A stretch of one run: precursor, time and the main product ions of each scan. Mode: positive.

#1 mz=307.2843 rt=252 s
mz:107.0872 h:8
mz:109.0986 h:8
mz:125.0963 h:12
mz:127.0749 h:8
mz:144.0954 h:8
mz:145.0981 h:13
mz:151.1184 h:9
mz:171.1030 h:13
mz:171.1429 h:8
mz:177.1335 h:11
mz:187.1530 h:8
mz:217.1892 h:9
mz:223.1308 h:35
mz:227.1820 h:9
mz:243.1740 h:9
mz:243.2110 h:8
mz:273.1870 h:9
mz:289.1343 h:8
mz:291.1952 h:100
mz:291.2531 h:9
mz:292.1980 h:18
mz:305.1589 h:14

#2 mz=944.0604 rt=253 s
mz:158.9602 h:68
mz:220.9416 h:65
mz:226.9541 h:83
mz:262.9203 h:64
mz:303.1778 h:59
mz:315.1403 h:92
mz:335.2046 h:68
mz:343.1280 h:100
mz:389.1846 h:64
mz:410.1124 h:86
mz:461.2047 h:82
mz:590.3877 h:83
mz:590.4409 h:79
mz:641.3775 h:79
mz:653.3112 h:59
mz:700.3912 h:59
mz:773.6699 h:59
mz:775.1541 h:68
mz:778.9317 h:74
mz:861.2070 h:68
mz:867.3440 h:62
mz:941.4412 h:67

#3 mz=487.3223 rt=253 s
mz:117.0729 h:76
mz:129.0702 h:68
mz:131.1198 h:88
mz:136.9879 h:55
mz:209.0063 h:58
mz:251.1295 h:70
mz:261.1164 h:64
mz:274.0485 h:64
mz:281.0970 h:65
mz:332.2128 h:65
mz:346.1795 h:57
mz:352.2373 h:61
mz:353.1700 h:70
mz:360.2223 h:58
mz:374.2289 h:100
mz:384.4449 h:74
mz:407.1758 h:69
mz:426.0908 h:62
mz:428.1842 h:69
mz:429.0810 h:64
mz:473.2981 h:64
mz:474.3070 h:74

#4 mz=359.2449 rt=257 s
mz:133.0410 h:68
mz:146.0706 h:62
mz:147.0825 h:85
mz:158.0609 h:62
mz:158.9277 h:65
mz:163.1097 h:80
mz:195.0275 h:78
mz:196.0822 h:66
mz:210.1155 h:75
mz:237.1084 h:78
mz:241.0160 h:80
mz:243.2145 h:71
mz:266.2513 h:68
mz:271.9017 h:60
mz:281.1539 h:63
mz:283.2667 h:69
mz:299.1822 h:66
mz:334.1709 h:100
mz:339.2084 h:74
mz:343.2204 h:65
mz:357.2248 h:78
mz:357.2787 h:69

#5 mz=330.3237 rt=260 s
mz:102.0550 h:29
mz:105.0663 h:36
mz:106.0682 h:32
mz:121.1026 h:62
mz:131.8843 h:29
mz:132.1015 h:48
mz:145.1005 h:30
mz:154.9811 h:33
mz:163.1107 h:100
mz:177.1300 h:32
mz:180.1355 h:35
mz:223.0973 h:36
mz:229.1328 h:35
mz:239.8495 h:33
mz:248.2024 h:32
mz:277.2022 h:34
mz:282.2761 h:48
mz:284.1795 h:58
mz:300.1845 h:31
mz:303.1708 h:35
mz:312.2897 h:63
mz:313.2935 h:58

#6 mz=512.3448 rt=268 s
mz:105.0726 h:64
mz:115.9604 h:63
mz:169.1010 h:56
mz:173.0410 h:54
mz:186.0921 h:53
mz:207.1254 h:55
mz:214.0774 h:59
mz:223.1333 h:80
mz:255.0396 h:54
mz:270.1426 h:60
mz:282.1125 h:59
mz:327.1763 h:74
mz:344.1975 h:84
mz:368.1331 h:55
mz:376.2180 h:100
mz:406.3696 h:56
mz:419.2427 h:84
mz:422.9588 h:68
mz:452.2743 h:70
mz:453.8627 h:54
mz:465.2957 h:59
mz:470.1072 h:57

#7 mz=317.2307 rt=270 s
mz:102.1014 h:8
mz:111.1175 h:9
mz:125.0953 h:11
mz:162.9722 h:11
mz:171.0780 h:9
mz:175.8638 h:9
mz:189.1285 h:9
mz:197.1259 h:11
mz:201.1275 h:9
mz:219.1795 h:13
mz:245.2298 h:10
mz:263.8055 h:10
mz:279.2353 h:14
mz:280.2405 h:12
mz:281.2408 h:10
mz:283.1831 h:10
mz:293.0459 h:10
mz:299.1971 h:34
mz:300.2132 h:11
mz:314.2334 h:10
mz:315.1841 h:11
mz:315.2271 h:100

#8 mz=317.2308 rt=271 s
mz:120.0873 h:10
mz:126.1212 h:9
mz:129.0658 h:12
mz:152.1110 h:10
mz:190.9610 h:13
mz:191.9026 h:15
mz:219.1382 h:10
mz:227.1432 h:11
mz:229.1210 h:10
mz:239.1629 h:10
mz:240.1888 h:10
mz:245.1830 h:9
mz:273.1896 h:11
mz:276.9422 h:14
mz:277.0979 h:11
mz:279.2353 h:10
mz:288.9741 h:9
mz:299.1982 h:70
mz:300.2004 h:24
mz:314.3145 h:10
mz:315.1052 h:10
mz:315.2235 h:100

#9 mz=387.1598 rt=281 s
mz:138.1058 h:50
mz:159.1058 h:46
mz:160.1107 h:68
mz:166.0674 h:54
mz:203.0602 h:61
mz:225.2206 h:45
mz:248.1438 h:75
mz:263.1204 h:59
mz:266.0704 h:45
mz:274.1441 h:46
mz:283.1259 h:46
mz:313.0665 h:54
mz:330.1956 h:49
mz:337.9611 h:49
mz:367.3007 h:46
mz:379.6839 h:54
mz:380.2154 h:50
mz:380.6734 h:46
mz:384.3693 h:60
mz:385.2175 h:50
mz:385.2425 h:100
mz:385.2868 h:60

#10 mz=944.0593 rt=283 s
mz:158.9602 h:60
mz:198.0768 h:48
mz:262.1078 h:47
mz:288.9212 h:49
mz:310.8907 h:58
mz:328.1160 h:56
mz:359.2107 h:100
mz:386.1050 h:49
mz:397.1670 h:60
mz:426.1894 h:68
mz:471.1469 h:64
mz:800.7540 h:53
mz:808.2497 h:49
mz:811.4097 h:56
mz:818.9607 h:51
mz:831.4800 h:58
mz:841.6965 h:56
mz:851.4993 h:53
mz:858.8317 h:74
mz:859.9635 h:58
mz:871.0262 h:68
mz:874.9030 h:58

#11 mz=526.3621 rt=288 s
mz:119.0883 h:83
mz:165.0735 h:96
mz:179.0873 h:60
mz:208.0407 h:67
mz:234.9284 h:56
mz:263.0364 h:73
mz:263.1332 h:67
mz:272.0458 h:53
mz:276.1609 h:65
mz:285.1283 h:53
mz:343.1131 h:53
mz:344.1914 h:100
mz:361.2480 h:69
mz:363.2500 h:55
mz:390.2280 h:85
mz:392.8993 h:71
mz:396.2157 h:65
mz:450.8781 h:59
mz:470.7538 h:81
mz:500.7722 h:69
mz:508.2053 h:73
mz:510.0029 h:79

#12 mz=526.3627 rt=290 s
mz:119.0861 h:57
mz:153.0990 h:42
mz:154.0460 h:50
mz:165.1308 h:49
mz:179.1149 h:41
mz:205.1172 h:47
mz:206.1306 h:41
mz:223.1269 h:87
mz:242.1137 h:49
mz:246.1277 h:42
mz:264.1400 h:43
mz:265.1157 h:44
mz:269.0965 h:47
mz:283.1927 h:42
mz:308.9008 h:44
mz:390.2379 h:100
mz:391.2443 h:49
mz:396.2156 h:88
mz:463.7423 h:45
mz:518.4669 h:45
mz:523.3539 h:58
mz:524.3311 h:44

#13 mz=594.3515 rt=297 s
mz:165.1285 h:7
mz:201.0739 h:9
mz:203.1050 h:7
mz:249.1155 h:8
mz:311.2210 h:8
mz:337.1315 h:8
mz:358.6871 h:7
mz:366.1748 h:8
mz:374.2326 h:9
mz:410.2155 h:9
mz:411.1048 h:8
mz:493.2443 h:7
mz:525.7658 h:7
mz:526.3254 h:100
mz:527.3285 h:34
mz:528.3445 h:18
mz:529.3356 h:8
mz:538.4998 h:7
mz:542.7983 h:9
mz:560.2201 h:8
mz:590.7607 h:8
mz:592.2926 h:9

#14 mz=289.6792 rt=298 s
mz:121.0640 h:100
mz:122.0690 h:19
mz:146.1158 h:36
mz:158.0459 h:22
mz:160.1334 h:27
mz:163.0814 h:19
mz:175.0204 h:22
mz:179.0715 h:16
mz:182.0558 h:17
mz:226.1067 h:16
mz:237.0748 h:16
mz:241.1043 h:23
mz:255.0904 h:16
mz:258.1102 h:37
mz:273.0450 h:16
mz:273.2145 h:66
mz:280.7534 h:17
mz:281.1545 h:17
mz:284.1551 h:19
mz:285.9593 h:17
mz:287.1269 h:19
mz:287.1508 h:16

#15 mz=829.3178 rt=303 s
mz:466.1620 h:7
mz:491.1357 h:11
mz:493.1414 h:12
mz:505.1580 h:6
mz:522.1630 h:9
mz:531.1236 h:7
mz:532.1391 h:8
mz:534.1588 h:7
mz:593.1891 h:6
mz:665.2018 h:6
mz:681.2261 h:12
mz:683.2105 h:10
mz:709.2165 h:33
mz:710.2142 h:11
mz:711.2308 h:13
mz:719.1882 h:8
mz:737.2109 h:100
mz:738.2106 h:43
mz:739.2099 h:44
mz:740.2017 h:22
mz:741.2084 h:12
mz:826.4786 h:6

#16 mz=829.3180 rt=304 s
mz:463.1407 h:14
mz:465.1562 h:15
mz:491.1372 h:22
mz:492.1424 h:11
mz:493.1443 h:11
mz:519.1306 h:10
mz:547.1604 h:11
mz:548.1807 h:16
mz:575.1570 h:18
mz:576.1601 h:8
mz:577.1508 h:10
mz:681.2253 h:12
mz:708.2047 h:9
mz:709.2125 h:47
mz:710.2119 h:16
mz:711.2119 h:30
mz:712.2236 h:10
mz:737.2094 h:100
mz:738.2136 h:64
mz:739.2076 h:50
mz:740.2087 h:28
mz:740.2714 h:8

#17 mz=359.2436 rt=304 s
mz:131.0836 h:62
mz:179.1169 h:69
mz:222.9847 h:59
mz:234.1609 h:43
mz:235.1363 h:57
mz:239.2400 h:72
mz:243.0534 h:69
mz:243.9229 h:44
mz:271.1674 h:51
mz:298.0683 h:54
mz:316.1696 h:56
mz:317.1647 h:58
mz:321.2178 h:49
mz:324.6508 h:44
mz:342.3328 h:44
mz:357.1432 h:94
mz:357.2093 h:48
mz:357.2574 h:100

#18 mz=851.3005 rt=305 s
mz:151.0747 h:45
mz:165.1541 h:52
mz:196.1438 h:49
mz:285.2465 h:59
mz:342.2371 h:47
mz:356.1892 h:45
mz:514.2039 h:49
mz:516.2004 h:46
mz:541.0707 h:50
mz:550.2654 h:45
mz:552.8687 h:49
mz:564.7466 h:63
mz:711.2225 h:53
mz:724.2120 h:45
mz:760.2025 h:56
mz:769.0177 h:52
mz:807.9990 h:68
mz:842.1427 h:49
mz:848.2595 h:86
mz:848.8782 h:58
mz:849.2224 h:100
mz:849.4235 h:83

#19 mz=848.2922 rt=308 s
mz:181.1147 h:33
mz:211.9631 h:42
mz:226.1039 h:36
mz:249.0906 h:38
mz:284.9408 h:43
mz:293.0632 h:38
mz:311.0528 h:38
mz:323.2755 h:45
mz:326.0976 h:48
mz:359.2303 h:38
mz:448.2420 h:48
mz:519.1526 h:34
mz:669.1190 h:61
mz:682.6477 h:33
mz:693.1280 h:38
mz:721.6760 h:38
mz:731.6806 h:34
mz:745.3681 h:35
mz:769.4594 h:35
mz:777.1348 h:38
mz:808.0044 h:100
mz:844.9172 h:37

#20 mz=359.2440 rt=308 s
mz:145.1031 h:45
mz:151.0943 h:29
mz:158.9655 h:31
mz:174.9889 h:27
mz:175.1495 h:48
mz:199.1457 h:31
mz:223.1185 h:31
mz:234.2005 h:34
mz:235.1577 h:30
mz:255.0365 h:39
mz:267.9558 h:34
mz:272.0497 h:32
mz:276.2077 h:37
mz:288.9200 h:31
mz:291.1551 h:29
mz:311.1721 h:40
mz:317.0372 h:29
mz:341.2070 h:52
mz:357.1428 h:100
mz:357.2047 h:52
mz:357.2534 h:50

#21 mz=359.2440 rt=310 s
mz:95.0840 h:33
mz:158.9605 h:29
mz:189.7860 h:31
mz:200.1523 h:29
mz:231.1347 h:29
mz:235.1241 h:35
mz:237.1362 h:27
mz:279.9043 h:30
mz:280.1391 h:26
mz:281.1408 h:28
mz:285.1793 h:26
mz:288.9183 h:42
mz:289.1653 h:29
mz:302.2434 h:41
mz:306.0680 h:33
mz:309.2513 h:27
mz:317.2143 h:35
mz:318.1365 h:27
mz:329.1735 h:27
mz:357.1451 h:100
mz:357.2285 h:33
mz:357.2575 h:54

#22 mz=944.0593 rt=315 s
mz:165.0903 h:74
mz:232.9749 h:78
mz:276.0094 h:100
mz:299.1001 h:86
mz:313.0707 h:74
mz:349.2454 h:78
mz:367.2557 h:74
mz:515.2742 h:88
mz:577.1812 h:92
mz:594.2830 h:84
mz:654.7070 h:78
mz:738.2734 h:90
mz:807.1600 h:76
mz:808.8626 h:74
mz:819.7486 h:76
mz:823.9246 h:78
mz:861.3782 h:86
mz:866.7482 h:78
mz:886.0297 h:90
mz:898.3278 h:78
mz:940.4238 h:86
mz:941.3272 h:74

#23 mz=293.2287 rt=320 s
mz:109.0277 h:21
mz:109.0672 h:20
mz:111.1176 h:21
mz:125.0909 h:16
mz:140.1062 h:16
mz:142.1240 h:31
mz:149.0207 h:33
mz:156.0336 h:16
mz:158.9713 h:20
mz:158.9931 h:16
mz:160.0437 h:24
mz:160.1342 h:100
mz:161.1365 h:16
mz:168.0670 h:21
mz:200.0707 h:18
mz:226.1488 h:20
mz:229.0700 h:16
mz:229.9933 h:18
mz:273.2182 h:49
mz:275.1925 h:19
mz:290.1815 h:18
mz:291.1888 h:35

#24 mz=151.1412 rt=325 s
mz:107.0833 h:9
mz:118.9648 h:13
mz:119.0712 h:11
mz:120.0809 h:40
mz:124.0226 h:14
mz:128.9665 h:10
mz:132.0034 h:11
mz:134.0961 h:13
mz:135.1028 h:100
mz:135.9397 h:11
mz:136.1092 h:13
mz:148.1054 h:12
mz:149.0611 h:12

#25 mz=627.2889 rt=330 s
mz:150.9523 h:39
mz:165.0876 h:37
mz:299.1135 h:39
mz:362.2083 h:36
mz:394.1908 h:39
mz:425.1224 h:36
mz:470.1934 h:37
mz:477.1925 h:46
mz:494.1871 h:96
mz:507.1882 h:37
mz:508.1791 h:39
mz:516.3387 h:41
mz:533.2173 h:57
mz:549.2119 h:77
mz:564.3207 h:40
mz:568.2250 h:48
mz:577.1995 h:82
mz:579.2813 h:56
mz:609.2385 h:100
mz:610.2442 h:47
mz:617.7270 h:36
mz:624.3252 h:36

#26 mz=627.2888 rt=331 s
mz:410.1492 h:44
mz:424.8969 h:58
mz:477.2248 h:57
mz:479.2597 h:56
mz:494.1997 h:60
mz:495.2002 h:54
mz:496.2008 h:44
mz:503.2017 h:68
mz:507.2051 h:52
mz:522.2250 h:67
mz:544.2433 h:50
mz:545.2399 h:59
mz:549.2108 h:100
mz:550.2064 h:67
mz:568.2249 h:84
mz:570.2455 h:60
mz:577.2036 h:59
mz:578.2153 h:54
mz:581.2438 h:67
mz:609.2374 h:81
mz:610.2333 h:44
mz:625.3187 h:46

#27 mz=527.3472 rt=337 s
mz:112.0487 h:12
mz:124.0846 h:11
mz:164.1128 h:12
mz:186.0875 h:32
mz:197.0281 h:15
mz:208.1012 h:11
mz:289.1718 h:12
mz:295.1515 h:12
mz:315.1971 h:14
mz:344.8962 h:12
mz:344.9295 h:11
mz:375.2342 h:13
mz:396.2104 h:19
mz:414.2202 h:100
mz:415.2258 h:16
mz:421.2538 h:14
mz:427.2010 h:15
mz:450.1690 h:15
mz:507.7529 h:14
mz:525.2508 h:14
mz:525.2885 h:31
mz:525.5011 h:13

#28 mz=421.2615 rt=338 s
mz:138.0195 h:100
mz:146.9760 h:40
mz:148.0714 h:44
mz:150.0222 h:47
mz:156.0316 h:77
mz:167.0211 h:43
mz:218.0996 h:48
mz:221.0661 h:50
mz:250.0619 h:41
mz:253.0762 h:45
mz:253.1933 h:42
mz:269.9301 h:54
mz:295.1999 h:41
mz:312.2857 h:37
mz:321.1375 h:39
mz:337.1441 h:39
mz:343.2335 h:47
mz:354.2350 h:45
mz:403.2545 h:45
mz:407.3329 h:39
mz:413.1773 h:48
mz:418.2504 h:38

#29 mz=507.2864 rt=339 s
mz:132.0902 h:10
mz:134.0875 h:8
mz:135.0825 h:15
mz:149.0846 h:9
mz:164.1067 h:100
mz:165.1080 h:9
mz:193.0982 h:8
mz:309.1672 h:8
mz:346.2364 h:30
mz:347.2412 h:15
mz:363.3189 h:8
mz:371.1479 h:8
mz:374.2307 h:56
mz:374.2790 h:8
mz:375.2361 h:16
mz:390.1671 h:8
mz:402.2841 h:8
mz:430.2296 h:8
mz:465.8238 h:9
mz:488.3200 h:8
mz:504.3597 h:15
mz:505.2290 h:9

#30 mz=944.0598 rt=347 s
mz:288.1035 h:60
mz:294.1506 h:72
mz:354.2011 h:65
mz:371.1592 h:71
mz:410.0724 h:80
mz:411.1531 h:63
mz:416.1475 h:60
mz:448.2668 h:74
mz:481.1913 h:65
mz:507.3449 h:68
mz:509.1214 h:68
mz:511.8686 h:66
mz:515.3200 h:100
mz:575.3889 h:66
mz:597.2451 h:78
mz:597.3489 h:60
mz:652.1932 h:63
mz:682.2934 h:63
mz:690.3480 h:89
mz:845.7783 h:69
mz:866.4541 h:74
mz:940.8437 h:65

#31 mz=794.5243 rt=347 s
mz:189.1284 h:57
mz:219.1765 h:59
mz:293.9766 h:62
mz:295.0831 h:57
mz:349.1705 h:59
mz:446.2929 h:52
mz:481.0909 h:51
mz:494.2602 h:53
mz:507.9457 h:64
mz:511.3105 h:60
mz:515.3232 h:88
mz:525.1681 h:53
mz:624.0242 h:60
mz:630.7282 h:67
mz:696.3740 h:56
mz:722.3998 h:100
mz:723.4516 h:52
mz:731.3138 h:56
mz:751.0610 h:67
mz:752.0866 h:52
mz:766.4695 h:60
mz:786.6492 h:52

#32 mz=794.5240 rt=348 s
mz:134.9992 h:22
mz:137.0416 h:25
mz:195.1138 h:29
mz:285.2631 h:23
mz:305.1737 h:28
mz:336.1529 h:21
mz:351.2224 h:21
mz:475.9803 h:20
mz:491.4956 h:28
mz:515.3503 h:24
mz:516.3447 h:24
mz:518.3317 h:20
mz:543.3212 h:21
mz:602.2599 h:24
mz:694.3327 h:26
mz:707.3874 h:22
mz:722.4086 h:100
mz:723.4166 h:29
mz:743.0220 h:22
mz:776.4407 h:20
mz:791.4174 h:38
mz:792.7728 h:27

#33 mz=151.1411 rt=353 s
mz:91.0526 h:20
mz:92.0561 h:22
mz:106.0609 h:16
mz:107.0729 h:26
mz:120.0786 h:17
mz:134.0982 h:50
mz:135.1040 h:100
mz:136.1064 h:20
mz:148.1077 h:13
mz:149.0270 h:14

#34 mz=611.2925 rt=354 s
mz:173.1012 h:14
mz:362.4470 h:14
mz:381.0971 h:17
mz:450.1607 h:20
mz:451.2030 h:19
mz:473.1626 h:14
mz:478.1996 h:26
mz:479.1977 h:21
mz:485.8517 h:16
mz:493.2930 h:14
mz:507.2437 h:20
mz:508.2015 h:14
mz:516.4262 h:21
mz:541.3482 h:20
mz:551.2276 h:100
mz:552.2237 h:38
mz:589.6730 h:14
mz:590.0500 h:14
mz:602.2064 h:15
mz:608.3762 h:21
mz:609.1664 h:23
mz:609.2681 h:26

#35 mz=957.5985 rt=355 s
mz:215.0218 h:67
mz:243.1340 h:61
mz:261.1457 h:57
mz:285.1153 h:72
mz:286.1545 h:58
mz:291.2025 h:62
mz:321.2319 h:55
mz:349.2711 h:58
mz:371.1632 h:78
mz:419.2305 h:67
mz:477.6839 h:100
mz:540.8529 h:70
mz:612.3625 h:64
mz:673.0312 h:71
mz:710.3706 h:58
mz:736.1816 h:67
mz:764.8069 h:58
mz:817.5671 h:62
mz:830.4410 h:64
mz:941.4729 h:64
mz:945.7887 h:64
mz:953.3435 h:64

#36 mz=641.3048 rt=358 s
mz:163.1145 h:74
mz:173.1169 h:73
mz:242.1265 h:60
mz:271.1837 h:74
mz:322.2278 h:64
mz:333.2030 h:80
mz:391.2331 h:67
mz:396.2678 h:80
mz:492.2063 h:83
mz:494.1951 h:69
mz:515.2601 h:73
mz:521.2145 h:90
mz:526.3090 h:64
mz:533.2069 h:100
mz:534.2275 h:77
mz:537.2399 h:65
mz:550.2092 h:90
mz:567.2302 h:72
mz:595.9008 h:63
mz:639.2259 h:73
mz:639.2706 h:85
mz:639.3961 h:77

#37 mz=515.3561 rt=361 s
mz:176.1460 h:100
mz:214.1149 h:89
mz:240.2656 h:77
mz:246.1059 h:93
mz:259.1008 h:84
mz:305.2045 h:82
mz:309.2086 h:82
mz:326.9382 h:79
mz:338.1438 h:82
mz:340.6992 h:95
mz:353.2574 h:79
mz:367.9606 h:80
mz:376.9626 h:77
mz:384.2848 h:79
mz:450.0333 h:79
mz:477.1352 h:86
mz:486.1404 h:86
mz:494.3092 h:86
mz:495.3244 h:84
mz:500.4738 h:84
mz:513.3139 h:98
mz:513.4177 h:84

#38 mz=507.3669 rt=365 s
mz:111.0272 h:52
mz:136.0903 h:58
mz:145.0981 h:56
mz:156.0681 h:52
mz:203.0565 h:68
mz:243.1243 h:57
mz:243.1709 h:53
mz:265.9784 h:52
mz:291.2021 h:55
mz:312.2466 h:57
mz:355.1002 h:55
mz:371.1564 h:100
mz:374.1514 h:56
mz:381.1797 h:69
mz:382.1192 h:70
mz:383.1239 h:69
mz:393.2189 h:59
mz:465.1534 h:53
mz:491.8083 h:52
mz:499.6996 h:52
mz:505.2448 h:72
mz:505.3231 h:68

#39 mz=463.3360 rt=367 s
mz:121.0705 h:66
mz:156.0714 h:100
mz:167.0620 h:66
mz:171.1194 h:45
mz:194.9357 h:49
mz:199.0935 h:50
mz:201.0679 h:47
mz:215.0933 h:53
mz:258.1344 h:51
mz:282.1322 h:63
mz:332.2490 h:58
mz:333.2364 h:56
mz:365.1527 h:51
mz:379.1954 h:66
mz:389.2513 h:51
mz:391.2010 h:50
mz:401.1652 h:45
mz:414.1076 h:74
mz:420.1145 h:47
mz:422.2954 h:67
mz:441.7051 h:50
mz:442.1485 h:48

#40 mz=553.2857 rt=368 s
mz:204.9808 h:8
mz:229.1236 h:9
mz:244.0808 h:10
mz:275.1651 h:12
mz:387.7253 h:9
mz:390.1861 h:8
mz:421.2490 h:9
mz:437.1538 h:8
mz:451.1758 h:20
mz:452.2157 h:16
mz:453.2211 h:17
mz:465.1880 h:11
mz:480.1941 h:8
mz:506.6944 h:8
mz:519.0084 h:8
mz:525.2461 h:43
mz:526.2519 h:12
mz:527.9744 h:9
mz:534.7464 h:8
mz:538.2374 h:8
mz:551.2200 h:11
mz:551.3535 h:100

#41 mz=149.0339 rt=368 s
mz:95.0663 h:11
mz:120.0780 h:16
mz:121.0310 h:16
mz:124.1132 h:16
mz:132.0008 h:14
mz:133.9582 h:11
mz:134.0963 h:22
mz:134.9551 h:10
mz:135.1042 h:100
mz:136.1060 h:34

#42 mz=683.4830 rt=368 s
mz:130.9580 h:92
mz:133.0867 h:95
mz:164.0330 h:100
mz:203.1387 h:81
mz:227.2029 h:73
mz:264.9278 h:68
mz:289.1849 h:75
mz:298.0951 h:80
mz:303.1602 h:73
mz:336.1268 h:69
mz:361.1783 h:69
mz:361.2274 h:85
mz:387.1573 h:80
mz:403.2338 h:68
mz:446.1661 h:68
mz:537.2527 h:68
mz:539.6169 h:78
mz:560.9541 h:75
mz:597.0497 h:78
mz:597.6820 h:76
mz:640.9589 h:92
mz:662.3653 h:71

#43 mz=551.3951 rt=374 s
mz:119.0492 h:45
mz:127.0390 h:39
mz:149.0973 h:42
mz:156.0717 h:44
mz:199.0940 h:63
mz:215.0869 h:51
mz:226.9623 h:41
mz:229.1087 h:37
mz:258.1441 h:39
mz:287.1473 h:44
mz:313.1616 h:45
mz:424.4576 h:39
mz:451.2502 h:46
mz:465.1887 h:52
mz:465.2434 h:100
mz:466.1923 h:40
mz:524.2037 h:40
mz:525.2388 h:70
mz:525.2525 h:40
mz:526.9937 h:45
mz:543.5121 h:42
mz:549.8119 h:50

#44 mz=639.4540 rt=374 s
mz:97.0695 h:61
mz:153.1262 h:61
mz:185.1294 h:78
mz:209.1387 h:88
mz:236.9643 h:62
mz:248.2053 h:68
mz:285.2501 h:65
mz:287.1408 h:67
mz:301.0920 h:61
mz:341.1624 h:71
mz:427.1432 h:69
mz:468.7184 h:65
mz:471.1946 h:71
mz:488.2184 h:62
mz:513.2740 h:71
mz:553.2983 h:100
mz:558.2289 h:62
mz:565.2368 h:100
mz:583.2917 h:62
mz:600.2881 h:61
mz:612.7903 h:68
mz:635.4445 h:72

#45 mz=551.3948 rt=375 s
mz:140.0514 h:11
mz:155.0617 h:12
mz:183.0935 h:15
mz:200.1013 h:12
mz:215.0939 h:11
mz:230.1125 h:11
mz:237.0654 h:12
mz:287.1451 h:17
mz:307.8282 h:11
mz:408.2165 h:15
mz:425.2125 h:19
mz:437.1208 h:11
mz:445.3766 h:13
mz:465.2497 h:100
mz:485.3644 h:11
mz:492.2499 h:11
mz:507.9901 h:11
mz:526.9864 h:11
mz:527.2813 h:13
mz:527.9715 h:12
mz:535.3314 h:12
mz:549.3640 h:15

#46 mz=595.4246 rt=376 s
mz:154.0560 h:37
mz:156.1004 h:39
mz:184.0641 h:38
mz:199.0920 h:45
mz:217.0867 h:38
mz:231.1101 h:37
mz:240.9603 h:35
mz:259.1105 h:38
mz:262.1046 h:47
mz:273.1565 h:35
mz:293.2467 h:43
mz:303.1362 h:35
mz:303.1639 h:38
mz:317.1146 h:35
mz:331.1971 h:38
mz:363.2047 h:36
mz:366.0318 h:36
mz:388.1332 h:41
mz:452.3626 h:36
mz:509.2680 h:100
mz:582.9313 h:42
mz:591.4375 h:38

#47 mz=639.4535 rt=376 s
mz:189.1256 h:48
mz:209.1473 h:51
mz:211.1465 h:57
mz:218.0729 h:55
mz:260.0307 h:58
mz:269.1718 h:56
mz:325.1238 h:53
mz:331.1944 h:64
mz:333.0621 h:60
mz:391.1933 h:72
mz:392.6983 h:52
mz:404.2257 h:50
mz:419.2748 h:80
mz:495.2523 h:59
mz:496.2183 h:66
mz:504.9314 h:59
mz:525.9432 h:50
mz:534.3846 h:100
mz:537.7144 h:48
mz:551.0771 h:48
mz:558.2900 h:48
mz:627.8922 h:49

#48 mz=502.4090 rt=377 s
mz:105.0663 h:11
mz:119.0839 h:12
mz:121.0646 h:14
mz:133.0799 h:11
mz:155.0851 h:12
mz:164.1070 h:11
mz:174.1288 h:11
mz:188.0625 h:11
mz:190.9361 h:12
mz:209.1161 h:12
mz:247.2041 h:18
mz:259.1184 h:12
mz:271.1513 h:25
mz:279.1685 h:11
mz:291.2335 h:29
mz:359.2075 h:70
mz:381.2404 h:12
mz:421.3064 h:11
mz:443.2205 h:12
mz:485.3466 h:100
mz:486.3463 h:46
mz:494.2607 h:11

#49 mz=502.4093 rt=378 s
mz:133.0868 h:15
mz:145.0980 h:4
mz:165.0897 h:7
mz:171.0621 h:4
mz:177.1108 h:16
mz:209.1161 h:5
mz:221.1363 h:5
mz:243.1206 h:6
mz:247.2049 h:11
mz:291.2317 h:9
mz:292.2377 h:6
mz:335.2577 h:6
mz:340.0971 h:5
mz:359.2061 h:58
mz:360.2097 h:10
mz:361.2110 h:4
mz:398.1709 h:7
mz:441.3245 h:6
mz:483.3452 h:5
mz:485.3440 h:100
mz:486.3488 h:36
mz:488.3542 h:5

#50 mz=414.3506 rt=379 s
mz:119.0861 h:9
mz:121.0632 h:10
mz:133.0811 h:6
mz:134.0942 h:8
mz:165.0887 h:10
mz:174.9780 h:6
mz:177.1107 h:10
mz:191.1065 h:7
mz:271.1531 h:100
mz:272.1570 h:27
mz:285.1518 h:7
mz:308.1493 h:6
mz:320.2335 h:7
mz:341.1034 h:6
mz:341.1696 h:7
mz:353.1790 h:7
mz:372.9244 h:8
mz:379.1217 h:7
mz:397.2946 h:38
mz:398.2973 h:18
mz:412.1984 h:7
mz:412.7197 h:7

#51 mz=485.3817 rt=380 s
mz:121.0659 h:30
mz:133.0852 h:18
mz:147.0848 h:10
mz:165.0888 h:27
mz:177.1123 h:24
mz:179.1192 h:10
mz:196.2130 h:12
mz:202.0115 h:9
mz:216.9458 h:10
mz:221.1373 h:17
mz:247.2075 h:18
mz:271.1518 h:21
mz:273.2145 h:15
mz:291.1952 h:11
mz:291.2285 h:47
mz:335.2631 h:14
mz:344.1164 h:10
mz:359.2046 h:100
mz:360.2108 h:35
mz:419.2761 h:12
mz:421.3185 h:11
mz:483.3539 h:11

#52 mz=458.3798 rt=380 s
mz:103.0525 h:8
mz:121.0653 h:6
mz:133.0836 h:8
mz:147.0784 h:12
mz:165.0857 h:18
mz:177.1096 h:7
mz:203.1785 h:7
mz:221.1457 h:8
mz:227.1233 h:9
mz:244.0684 h:6
mz:247.2049 h:12
mz:259.1745 h:6
mz:271.1541 h:9
mz:289.0902 h:6
mz:291.2312 h:8
mz:315.1788 h:100
mz:316.1802 h:28
mz:318.3276 h:8
mz:424.1868 h:7
mz:441.3194 h:89
mz:442.3187 h:40
mz:443.3265 h:8

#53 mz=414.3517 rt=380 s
mz:105.0724 h:6
mz:121.0616 h:10
mz:134.0896 h:5
mz:147.0782 h:5
mz:148.8616 h:5
mz:149.0958 h:5
mz:165.0904 h:9
mz:209.1114 h:5
mz:220.7464 h:5
mz:247.2068 h:7
mz:251.1578 h:5
mz:253.1390 h:7
mz:271.1531 h:100
mz:272.1542 h:14
mz:273.1599 h:9
mz:291.2321 h:8
mz:315.1578 h:5
mz:376.1981 h:5
mz:397.2920 h:42
mz:398.2185 h:5
mz:398.2966 h:10
mz:399.2980 h:8

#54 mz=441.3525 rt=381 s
mz:121.0629 h:10
mz:133.0838 h:23
mz:134.0919 h:4
mz:147.0811 h:4
mz:165.0903 h:10
mz:177.1080 h:9
mz:191.0984 h:3
mz:209.1123 h:16
mz:227.1230 h:4
mz:240.1331 h:4
mz:247.2056 h:9
mz:248.2082 h:6
mz:271.1510 h:10
mz:272.1575 h:4
mz:291.2298 h:10
mz:292.2336 h:9
mz:315.1798 h:100
mz:315.2463 h:4
mz:316.1815 h:16
mz:319.2337 h:4
mz:335.2479 h:8
mz:439.3370 h:4

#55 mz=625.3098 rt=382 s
mz:169.0950 h:19
mz:185.1348 h:19
mz:211.2101 h:21
mz:222.1116 h:19
mz:451.1698 h:23
mz:465.1749 h:22
mz:466.1927 h:24
mz:466.2399 h:19
mz:475.2051 h:21
mz:478.2035 h:47
mz:479.2117 h:39
mz:507.1876 h:34
mz:507.2290 h:19
mz:535.2374 h:30
mz:537.2098 h:26
mz:551.2233 h:100
mz:552.2273 h:35
mz:553.2472 h:53
mz:554.2462 h:53
mz:566.2457 h:23
mz:623.2708 h:24
mz:623.7850 h:20

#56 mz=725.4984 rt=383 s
mz:111.0482 h:25
mz:158.9661 h:21
mz:220.0906 h:21
mz:245.1325 h:28
mz:262.1497 h:21
mz:283.0623 h:24
mz:288.1530 h:22
mz:292.2321 h:23
mz:307.1199 h:21
mz:391.2367 h:23
mz:441.3107 h:21
mz:455.3280 h:21
mz:482.2524 h:21
mz:515.3004 h:21
mz:515.3455 h:23
mz:612.3576 h:100
mz:613.3799 h:71
mz:631.4278 h:28
mz:636.2776 h:28
mz:645.1934 h:21
mz:668.3203 h:21
mz:709.7336 h:21

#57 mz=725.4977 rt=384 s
mz:163.1271 h:14
mz:166.1221 h:13
mz:167.1085 h:14
mz:218.0231 h:13
mz:220.1203 h:14
mz:284.1080 h:22
mz:291.2364 h:13
mz:306.2105 h:15
mz:313.1372 h:17
mz:353.2243 h:15
mz:354.1562 h:14
mz:356.9103 h:17
mz:423.9251 h:18
mz:453.1506 h:14
mz:543.1228 h:15
mz:589.1607 h:19
mz:598.3326 h:23
mz:612.3585 h:100
mz:613.3599 h:47
mz:614.3652 h:37
mz:615.3748 h:16
mz:723.9811 h:16

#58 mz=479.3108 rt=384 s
mz:137.0439 h:69
mz:213.0711 h:54
mz:237.1054 h:67
mz:248.9428 h:65
mz:269.1132 h:50
mz:271.1585 h:55
mz:277.1433 h:64
mz:283.1127 h:64
mz:285.1623 h:69
mz:288.8065 h:59
mz:295.1720 h:66
mz:310.2808 h:53
mz:371.1823 h:60
mz:387.8004 h:70
mz:390.2299 h:56
mz:414.1526 h:58
mz:426.2103 h:70
mz:436.2603 h:64
mz:441.1955 h:55
mz:441.2833 h:100
mz:458.1673 h:59
mz:477.2691 h:55

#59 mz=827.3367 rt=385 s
mz:275.1569 h:14
mz:464.1363 h:12
mz:489.1536 h:30
mz:490.1609 h:11
mz:491.1718 h:16
mz:493.1645 h:21
mz:517.1495 h:17
mz:518.1513 h:11
mz:519.1487 h:12
mz:530.1486 h:11
mz:573.1754 h:18
mz:575.1761 h:11
mz:591.1935 h:17
mz:592.1846 h:15
mz:707.2328 h:65
mz:708.2398 h:28
mz:709.2306 h:23
mz:735.2324 h:100
mz:736.2365 h:28
mz:737.2201 h:23
mz:738.2283 h:20
mz:739.2244 h:15

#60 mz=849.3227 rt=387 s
mz:175.1152 h:98
mz:228.1010 h:76
mz:254.1758 h:78
mz:335.2269 h:75
mz:375.7202 h:87
mz:577.2188 h:81
mz:602.0598 h:73
mz:649.1173 h:83
mz:667.1381 h:84
mz:684.3744 h:76
mz:693.2112 h:76
mz:723.3710 h:100
mz:725.1758 h:76
mz:757.2019 h:97
mz:759.1983 h:87
mz:777.9498 h:78
mz:796.8066 h:83
mz:797.9418 h:75
mz:808.0095 h:83
mz:845.4832 h:95
mz:846.4993 h:100
mz:847.7583 h:75

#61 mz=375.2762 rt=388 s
mz:135.0051 h:67
mz:158.0635 h:62
mz:162.0184 h:75
mz:227.2003 h:61
mz:249.1062 h:66
mz:250.1185 h:69
mz:255.2271 h:61
mz:264.0739 h:95
mz:265.2426 h:62
mz:286.1310 h:61
mz:293.1959 h:100
mz:295.2200 h:62
mz:306.0331 h:66
mz:310.2809 h:62
mz:316.9449 h:82
mz:328.2101 h:69
mz:329.2457 h:67
mz:334.2876 h:62
mz:353.0636 h:66
mz:360.1434 h:64
mz:373.2032 h:69
mz:373.3441 h:70

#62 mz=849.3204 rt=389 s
mz:172.1104 h:23
mz:184.8888 h:21
mz:200.0594 h:23
mz:259.1270 h:24
mz:315.1126 h:22
mz:613.1655 h:21
mz:650.8224 h:21
mz:679.3707 h:22
mz:703.4451 h:24
mz:723.3661 h:22
mz:737.2167 h:23
mz:739.7770 h:22
mz:761.1959 h:22
mz:808.0096 h:33
mz:831.4413 h:22
mz:831.5447 h:21
mz:845.4854 h:53
mz:845.7097 h:24
mz:846.4965 h:100
mz:847.2535 h:45
mz:847.4990 h:85
mz:847.7357 h:36

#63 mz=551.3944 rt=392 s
mz:130.0240 h:66
mz:143.0656 h:78
mz:170.0894 h:80
mz:199.0904 h:86
mz:215.0879 h:68
mz:225.1771 h:72
mz:230.1162 h:68
mz:262.0985 h:85
mz:303.1401 h:85
mz:307.2214 h:86
mz:332.1915 h:69
mz:338.2469 h:78
mz:467.1950 h:89
mz:481.2090 h:75
mz:494.2880 h:69
mz:510.9778 h:77
mz:515.3235 h:69
mz:528.5119 h:89
mz:536.1980 h:77
mz:536.9909 h:86
mz:538.4907 h:97
mz:549.2955 h:100

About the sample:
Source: Cyanobacteria
MS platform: maXis
Preparation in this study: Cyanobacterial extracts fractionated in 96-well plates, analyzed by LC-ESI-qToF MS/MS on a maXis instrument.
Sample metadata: method: LC-ESI-qToF MS/MS, maXis
Project: Cyanobacteria
Repository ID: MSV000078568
